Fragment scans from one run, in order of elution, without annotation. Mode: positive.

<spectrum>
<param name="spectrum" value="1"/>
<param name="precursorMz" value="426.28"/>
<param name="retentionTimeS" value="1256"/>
<ions>
<ion mass_to_charge="205.177" ab="19"/>
<ion mass_to_charge="215.267" ab="19"/>
<ion mass_to_charge="235.111" ab="43"/>
<ion mass_to_charge="247.140" ab="22"/>
<ion mass_to_charge="277.214" ab="17"/>
<ion mass_to_charge="314.919" ab="20"/>
<ion mass_to_charge="318.314" ab="20"/>
<ion mass_to_charge="345.424" ab="36"/>
<ion mass_to_charge="357.411" ab="23"/>
<ion mass_to_charge="363.417" ab="17"/>
<ion mass_to_charge="367.424" ab="20"/>
<ion mass_to_charge="388.337" ab="27"/>
<ion mass_to_charge="408.144" ab="100"/>
<ion mass_to_charge="409.195" ab="23"/>
</ions>
</spectrum>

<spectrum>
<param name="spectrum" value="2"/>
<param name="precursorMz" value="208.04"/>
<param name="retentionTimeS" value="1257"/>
<ions>
<ion mass_to_charge="136.924" ab="7"/>
<ion mass_to_charge="149.028" ab="37"/>
<ion mass_to_charge="152.016" ab="10"/>
<ion mass_to_charge="165.116" ab="6"/>
<ion mass_to_charge="166.199" ab="6"/>
<ion mass_to_charge="166.837" ab="100"/>
<ion mass_to_charge="172.097" ab="19"/>
<ion mass_to_charge="178.081" ab="9"/>
<ion mass_to_charge="179.048" ab="19"/>
<ion mass_to_charge="180.213" ab="14"/>
<ion mass_to_charge="186.139" ab="10"/>
<ion mass_to_charge="190.010" ab="52"/>
<ion mass_to_charge="191.163" ab="11"/>
<ion mass_to_charge="192.026" ab="16"/>
</ions>
</spectrum>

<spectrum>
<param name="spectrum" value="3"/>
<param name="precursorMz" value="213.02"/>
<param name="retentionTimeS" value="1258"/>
<ions>
<ion mass_to_charge="112.018" ab="4"/>
<ion mass_to_charge="119.109" ab="7"/>
<ion mass_to_charge="130.129" ab="9"/>
<ion mass_to_charge="131.045" ab="6"/>
<ion mass_to_charge="152.201" ab="12"/>
<ion mass_to_charge="152.940" ab="6"/>
<ion mass_to_charge="157.068" ab="10"/>
<ion mass_to_charge="166.832" ab="44"/>
<ion mass_to_charge="170.008" ab="100"/>
<ion mass_to_charge="171.003" ab="34"/>
<ion mass_to_charge="171.852" ab="6"/>
<ion mass_to_charge="185.102" ab="8"/>
<ion mass_to_charge="194.188" ab="8"/>
<ion mass_to_charge="195.022" ab="44"/>
</ions>
</spectrum>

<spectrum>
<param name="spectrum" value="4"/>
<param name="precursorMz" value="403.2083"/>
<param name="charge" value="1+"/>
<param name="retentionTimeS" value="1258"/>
<ions>
<ion mass_to_charge="152.994" ab="52"/>
<ion mass_to_charge="167.071" ab="22"/>
<ion mass_to_charge="239.132" ab="53"/>
<ion mass_to_charge="240.270" ab="16"/>
<ion mass_to_charge="266.976" ab="12"/>
<ion mass_to_charge="269.097" ab="12"/>
<ion mass_to_charge="295.224" ab="33"/>
<ion mass_to_charge="317.135" ab="51"/>
<ion mass_to_charge="317.927" ab="11"/>
<ion mass_to_charge="334.098" ab="100"/>
<ion mass_to_charge="335.180" ab="61"/>
<ion mass_to_charge="372.145" ab="15"/>
<ion mass_to_charge="385.401" ab="47"/>
<ion mass_to_charge="386.276" ab="34"/>
</ions>
</spectrum>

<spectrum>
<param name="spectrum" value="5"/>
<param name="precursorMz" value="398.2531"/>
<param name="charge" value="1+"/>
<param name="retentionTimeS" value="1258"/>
<ions>
<ion mass_to_charge="216.095" ab="14"/>
<ion mass_to_charge="247.184" ab="17"/>
<ion mass_to_charge="248.185" ab="29"/>
<ion mass_to_charge="249.302" ab="14"/>
<ion mass_to_charge="265.117" ab="16"/>
<ion mass_to_charge="278.203" ab="41"/>
<ion mass_to_charge="296.150" ab="33"/>
<ion mass_to_charge="314.295" ab="21"/>
<ion mass_to_charge="328.118" ab="42"/>
<ion mass_to_charge="345.159" ab="14"/>
<ion mass_to_charge="346.192" ab="100"/>
<ion mass_to_charge="363.267" ab="16"/>
<ion mass_to_charge="364.087" ab="37"/>
<ion mass_to_charge="381.204" ab="97"/>
</ions>
</spectrum>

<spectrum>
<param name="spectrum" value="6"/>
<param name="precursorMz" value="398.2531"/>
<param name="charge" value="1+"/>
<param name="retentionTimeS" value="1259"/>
<ions>
<ion mass_to_charge="128.958" ab="8"/>
<ion mass_to_charge="161.034" ab="15"/>
<ion mass_to_charge="197.070" ab="7"/>
<ion mass_to_charge="214.977" ab="13"/>
<ion mass_to_charge="233.112" ab="7"/>
<ion mass_to_charge="247.050" ab="33"/>
<ion mass_to_charge="265.104" ab="14"/>
<ion mass_to_charge="277.089" ab="29"/>
<ion mass_to_charge="295.159" ab="23"/>
<ion mass_to_charge="313.082" ab="25"/>
<ion mass_to_charge="327.134" ab="37"/>
<ion mass_to_charge="331.280" ab="7"/>
<ion mass_to_charge="345.078" ab="100"/>
<ion mass_to_charge="363.143" ab="46"/>
</ions>
</spectrum>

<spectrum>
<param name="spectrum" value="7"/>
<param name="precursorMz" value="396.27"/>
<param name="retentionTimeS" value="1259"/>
<ions>
<ion mass_to_charge="118.844" ab="17"/>
<ion mass_to_charge="137.085" ab="36"/>
<ion mass_to_charge="198.975" ab="26"/>
<ion mass_to_charge="255.137" ab="15"/>
<ion mass_to_charge="301.368" ab="33"/>
<ion mass_to_charge="315.259" ab="89"/>
<ion mass_to_charge="333.138" ab="100"/>
<ion mass_to_charge="335.369" ab="18"/>
<ion mass_to_charge="351.040" ab="71"/>
<ion mass_to_charge="360.385" ab="33"/>
<ion mass_to_charge="375.266" ab="18"/>
<ion mass_to_charge="377.788" ab="53"/>
<ion mass_to_charge="378.422" ab="28"/>
<ion mass_to_charge="379.104" ab="65"/>
</ions>
</spectrum>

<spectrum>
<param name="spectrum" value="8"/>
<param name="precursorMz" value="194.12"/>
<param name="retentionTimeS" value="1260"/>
<ions>
<ion mass_to_charge="58.033" ab="4"/>
<ion mass_to_charge="99.944" ab="4"/>
<ion mass_to_charge="134.935" ab="37"/>
<ion mass_to_charge="151.896" ab="9"/>
<ion mass_to_charge="152.869" ab="89"/>
<ion mass_to_charge="166.056" ab="100"/>
<ion mass_to_charge="175.982" ab="11"/>
<ion mass_to_charge="177.124" ab="4"/>
<ion mass_to_charge="179.038" ab="18"/>
</ions>
</spectrum>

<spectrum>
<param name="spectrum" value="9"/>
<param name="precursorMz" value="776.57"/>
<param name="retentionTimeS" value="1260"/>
<ions>
<ion mass_to_charge="229.042" ab="4"/>
<ion mass_to_charge="331.411" ab="22"/>
<ion mass_to_charge="416.217" ab="100"/>
<ion mass_to_charge="505.299" ab="13"/>
<ion mass_to_charge="518.475" ab="14"/>
<ion mass_to_charge="696.371" ab="5"/>
<ion mass_to_charge="718.818" ab="21"/>
<ion mass_to_charge="741.098" ab="11"/>
<ion mass_to_charge="759.087" ab="63"/>
</ions>
</spectrum>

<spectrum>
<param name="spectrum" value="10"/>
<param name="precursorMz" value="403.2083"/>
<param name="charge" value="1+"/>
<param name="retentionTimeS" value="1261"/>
<ions>
<ion mass_to_charge="152.974" ab="41"/>
<ion mass_to_charge="167.116" ab="9"/>
<ion mass_to_charge="183.089" ab="6"/>
<ion mass_to_charge="209.109" ab="7"/>
<ion mass_to_charge="225.157" ab="7"/>
<ion mass_to_charge="239.135" ab="25"/>
<ion mass_to_charge="240.034" ab="10"/>
<ion mass_to_charge="267.057" ab="6"/>
<ion mass_to_charge="295.019" ab="14"/>
<ion mass_to_charge="317.119" ab="37"/>
<ion mass_to_charge="334.207" ab="100"/>
<ion mass_to_charge="371.179" ab="6"/>
<ion mass_to_charge="375.250" ab="14"/>
<ion mass_to_charge="385.131" ab="58"/>
</ions>
</spectrum>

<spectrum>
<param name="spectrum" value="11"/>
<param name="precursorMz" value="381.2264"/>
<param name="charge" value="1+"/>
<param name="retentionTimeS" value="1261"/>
<ions>
<ion mass_to_charge="257.231" ab="5"/>
<ion mass_to_charge="265.061" ab="8"/>
<ion mass_to_charge="293.089" ab="10"/>
<ion mass_to_charge="295.027" ab="5"/>
<ion mass_to_charge="313.011" ab="10"/>
<ion mass_to_charge="315.081" ab="8"/>
<ion mass_to_charge="322.200" ab="6"/>
<ion mass_to_charge="322.916" ab="6"/>
<ion mass_to_charge="327.207" ab="5"/>
<ion mass_to_charge="331.199" ab="13"/>
<ion mass_to_charge="345.164" ab="15"/>
<ion mass_to_charge="349.129" ab="25"/>
<ion mass_to_charge="351.370" ab="7"/>
<ion mass_to_charge="363.135" ab="100"/>
</ions>
</spectrum>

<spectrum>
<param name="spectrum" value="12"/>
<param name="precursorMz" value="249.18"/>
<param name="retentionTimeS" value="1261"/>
<ions>
<ion mass_to_charge="95.081" ab="8"/>
<ion mass_to_charge="107.078" ab="4"/>
<ion mass_to_charge="132.927" ab="5"/>
<ion mass_to_charge="161.168" ab="8"/>
<ion mass_to_charge="163.167" ab="6"/>
<ion mass_to_charge="175.029" ab="100"/>
<ion mass_to_charge="188.988" ab="5"/>
<ion mass_to_charge="204.241" ab="5"/>
<ion mass_to_charge="205.112" ab="14"/>
<ion mass_to_charge="207.024" ab="9"/>
<ion mass_to_charge="213.144" ab="14"/>
<ion mass_to_charge="217.071" ab="7"/>
<ion mass_to_charge="220.975" ab="16"/>
<ion mass_to_charge="231.108" ab="94"/>
</ions>
</spectrum>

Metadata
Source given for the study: sea water
MS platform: TSQ Vantage (Thermo Scientific)
Sample: method: reverse phase LC, TSQ Vantage SRM, ESI; material: surface seawater; setting: coastal bay, surface water
Data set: MetaboLights MTBLS293 - GNPS Metabolites from surface seawater collected in Narragansett Bay
